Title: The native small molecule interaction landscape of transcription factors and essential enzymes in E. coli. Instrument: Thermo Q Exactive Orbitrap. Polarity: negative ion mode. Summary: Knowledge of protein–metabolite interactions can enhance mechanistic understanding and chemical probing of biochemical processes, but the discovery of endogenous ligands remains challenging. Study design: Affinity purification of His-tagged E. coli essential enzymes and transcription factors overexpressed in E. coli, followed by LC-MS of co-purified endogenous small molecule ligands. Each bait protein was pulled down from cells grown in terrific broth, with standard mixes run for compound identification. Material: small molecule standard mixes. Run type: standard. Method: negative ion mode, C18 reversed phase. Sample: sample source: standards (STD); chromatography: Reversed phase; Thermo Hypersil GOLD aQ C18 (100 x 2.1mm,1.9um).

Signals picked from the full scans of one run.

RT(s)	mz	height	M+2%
174	210.904	1.3e4	-
174	378.882	1.1e4	-
174	234.942	1.1e4	-
175	273.077	1.0e5	-
175	273.134	8.6e4	-
175	517.066	3.8e4	-
175	213.112	3.3e4	-
175	563.072	2.8e4	-
175	164.083	2.3e4	-
175	160.039	1.4e4	-
175	180.965	1.4e4	-
175	284.056	1.4e4	-
175	590.789	1.3e4	-
175	198.931	1.1e4	-
175	358.961	1.0e4	-
175	387.166	1.0e4	-
175	572.782	8.7e3	-
176	301.060	4.5e4	-
176	172.105	3.8e4	-
176	229.108	3.2e4	-
176	255.055	2.9e4	-
176	256.061	2.5e4	-
176	238.900	2.2e4	-
176	328.898	1.8e4	-
176	331.082	1.1e4	-
176	431.018	1.1e4	-
176	194.926	1.1e4	-
176	398.914	1.1e4	-
176	358.889	1.0e4	-
177	239.035	5.2e4	-
177	380.878	4.8e4	-
177	487.305	4.4e4	-
177	153.091	2.4e4	-
177	481.229	1.2e4	-
177	292.891	1.0e4	-
177	303.145	8.9e3	-
178	497.334	4.1e4	-
178	503.080	1.7e4	-
178	636.781	1.6e4	-
178	168.029	1.5e4	-
178	331.140	1.2e4	-
178	269.212	9.4e3	-
178	522.800	9.1e3	-
178	315.922	8.7e3	-
179	248.924	7.8e4	-
179	266.890	5.9e4	-
179	317.114	5.2e4	-
179	364.900	2.4e4	-
179	240.891	1.8e4	-
179	288.059	1.5e4	-
179	175.016	1.2e4	-
179	201.076	1.2e4	-
179	362.905	1.2e4	-
179	259.061	1.2e4	-
179	274.957	1.2e4	-
179	373.867	1.1e4	-
179	179.070	1.1e4	-
179	232.946	1.0e4	-
179	201.022	9.5e3	-
179	178.998	9.4e3	-
179	252.916	9.2e3	-
179	216.906	8.8e3	-
180	316.877	3.0e4	-
180	311.925	1.8e4	-
180	454.842	1.7e4	-
180	195.029	1.6e4	-
180	274.138	1.4e4	-
180	456.820	1.3e4	-
180	286.922	1.2e4	-
180	285.066	1.2e4	-
180	474.849	1.0e4	-
180	301.091	1.0e4	-
180	243.909	9.5e3	-
181	261.134	4.1e4	-
181	253.144	3.4e4	-
181	430.816	1.5e4	-
181	319.118	1.4e4	-
181	412.851	1.4e4	-
183	379.093	5.5e4	-
183	273.124	2.8e4	-
183	355.158	1.9e4	-
183	423.872	1.6e4	-
183	300.894	1.4e4	-
183	412.865	1.4e4	-
183	366.850	1.4e4	-
183	216.997	1.4e4	-
183	193.013	1.2e4	-
183	252.979	1.2e4	-
183	252.908	1.1e4	-
184	313.148	8.6e4	40
184	240.124	4.7e4	-
184	426.909	4.1e4	-
184	257.082	3.7e4	-
184	257.175	3.3e4	-
184	424.867	2.8e4	-
184	255.113	2.6e4	-
184	328.889	2.4e4	-
184	324.939	2.0e4	-
184	472.852	1.9e4	-
184	200.880	1.7e4	-
